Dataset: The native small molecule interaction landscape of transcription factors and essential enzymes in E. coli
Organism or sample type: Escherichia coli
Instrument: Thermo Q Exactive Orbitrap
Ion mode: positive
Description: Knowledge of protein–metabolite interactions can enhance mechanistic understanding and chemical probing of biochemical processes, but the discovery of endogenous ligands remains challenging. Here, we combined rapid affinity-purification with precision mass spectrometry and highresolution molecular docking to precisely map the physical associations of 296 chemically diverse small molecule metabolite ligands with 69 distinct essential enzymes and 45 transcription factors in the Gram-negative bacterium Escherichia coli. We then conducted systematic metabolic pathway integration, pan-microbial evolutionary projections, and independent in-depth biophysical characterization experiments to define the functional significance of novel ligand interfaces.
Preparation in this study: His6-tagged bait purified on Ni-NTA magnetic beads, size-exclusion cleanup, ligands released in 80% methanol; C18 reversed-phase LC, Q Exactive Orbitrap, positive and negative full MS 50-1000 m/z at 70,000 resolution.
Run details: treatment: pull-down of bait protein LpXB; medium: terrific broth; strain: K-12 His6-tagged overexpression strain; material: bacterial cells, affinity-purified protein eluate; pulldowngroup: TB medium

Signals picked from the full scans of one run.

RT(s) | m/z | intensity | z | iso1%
160 | 219.085 | 2.5e4 | - | -
162 | 279.084 | 7.5e4 | - | -
162 | 180.901 | 3.9e4 | - | -
162 | 204.245 | 2.6e4 | - | -
163 | 200.980 | 5.1e4 | - | -
164 | 216.050 | 9.8e4 | - | -
164 | 298.017 | 6.7e4 | - | -
164 | 363.196 | 4.1e4 | - | -
164 | 476.007 | 3.7e4 | - | -
166 | 222.962 | 3.6e4 | - | -
167 | 232.044 | 4.1e4 | - | -
167 | 116.107 | 3.3e4 | - | -
167 | 121.130 | 2.2e4 | - | -
168 | 287.064 | 4.6e4 | - | -
169 | 157.988 | 1.1e5 | - | -
169 | 261.073 | 9.3e4 | - | -
172 | 1391.372 | 3.9e4 | - | -
172 | 176.057 | 3.8e4 | - | -
173 | 329.246 | 5.2e4 | - | -
173 | 218.045 | 4.8e4 | - | -
173 | 302.228 | 4.7e4 | - | -
173 | 201.069 | 4.3e4 | - | -
175 | 314.902 | 4.4e4 | - | -
176 | 513.963 | 4.7e4 | - | -
176 | 430.007 | 3.0e4 | - | -
177 | 120.138 | 8.4e4 | - | -
180 | 541.978 | 4.6e4 | - | -
181 | 457.995 | 5.1e4 | - | -
181 | 255.219 | 4.8e4 | - | -
181 | 226.904 | 4.0e4 | - | -
184 | 146.153 | 3.6e4 | - | -
184 | 118.150 | 3.3e4 | - | -
187 | 192.052 | 5.9e4 | - | -
187 | 132.138 | 5.7e4 | - | -
187 | 338.009 | 3.6e4 | - | -
189 | 180.101 | 4.7e4 | - | -
191 | 235.143 | 9.1e4 | - | -
191 | 364.148 | 2.8e4 | - | -
193 | 314.902 | 3.4e4 | - | -
194 | 159.149 | 3.9e4 | - | -
198 | 432.017 | 1.2e5 | - | -
198 | 183.185 | 8.0e4 | - | -
198 | 146.925 | 4.8e4 | - | -
198 | 451.988 | 3.9e4 | - | -
198 | 298.214 | 3.3e4 | - | -
202 | 402.295 | 5.4e4 | - | -
202 | 1391.373 | 5.0e4 | - | -
204 | 255.219 | 5.3e4 | - | -
205 | 364.188 | 5.4e4 | - | -
205 | 877.818 | 4.5e4 | - | -
207 | 407.998 | 5.1e4 | - | -
207 | 151.131 | 4.7e4 | - | -
207 | 129.957 | 4.0e4 | - | -
207 | 368.006 | 3.5e4 | - | -
209 | 164.929 | 4.6e4 | - | -
210 | 118.259 | 3.0e4 | - | -
212 | 204.250 | 6.1e4 | - | -
212 | 238.247 | 3.0e4 | - | -
213 | 372.284 | 7.8e4 | - | -
213 | 152.070 | 4.2e4 | - | -
214 | 155.117 | 4.7e4 | - | -
216 | 224.257 | 3.7e4 | - | -
217 | 681.075 | 2.6e4 | - | -
219 | 329.245 | 5.9e4 | - | -
219 | 272.233 | 5.6e4 | - | -
221 | 202.216 | 4.0e4 | - | -
222 | 218.070 | 3.2e4 | - | -
225 | 252.119 | 7.9e4 | - | -
226 | 324.169 | 4.5e4 | - | -
226 | 224.881 | 4.2e4 | - | -
226 | 117.986 | 3.8e4 | - | -
227 | 235.334 | 1.2e5 | - | -
227 | 493.406 | 7.5e4 | - | -
227 | 202.083 | 3.9e4 | - | -
231 | 137.115 | 8.5e4 | - | -
231 | 235.139 | 8.3e4 | - | -
231 | 375.266 | 4.2e4 | - | -
231 | 118.259 | 3.5e4 | - | -
232 | 143.154 | 3.7e4 | - | -
232 | 180.101 | 3.4e4 | - | -
234 | 203.242 | 9.5e4 | - | -
235 | 235.336 | 6.9e4 | - | -
236 | 199.073 | 4.7e4 | - | -
237 | 232.086 | 5.5e4 | - | -
239 | 255.219 | 3.7e4 | - | -
240 | 553.129 | 7.6e4 | - | -
240 | 184.888 | 5.0e4 | - | -
240 | 324.169 | 4.2e4 | - | -
245 | 603.952 | 6.1e4 | - | -
245 | 143.154 | 2.8e4 | - | -
246 | 314.902 | 4.5e4 | - | -
246 | 404.178 | 4.1e4 | - | -
246 | 304.096 | 3.9e4 | - | -
248 | 203.242 | 1.2e5 | - | -
250 | 509.140 | 6.0e4 | - | -
251 | 367.148 | 3.8e4 | - | -
253 | 235.334 | 1.1e5 | - | -
253 | 380.873 | 5.5e4 | - | -
253 | 341.995 | 4.8e4 | - | -
253 | 117.986 | 4.4e4 | - | -
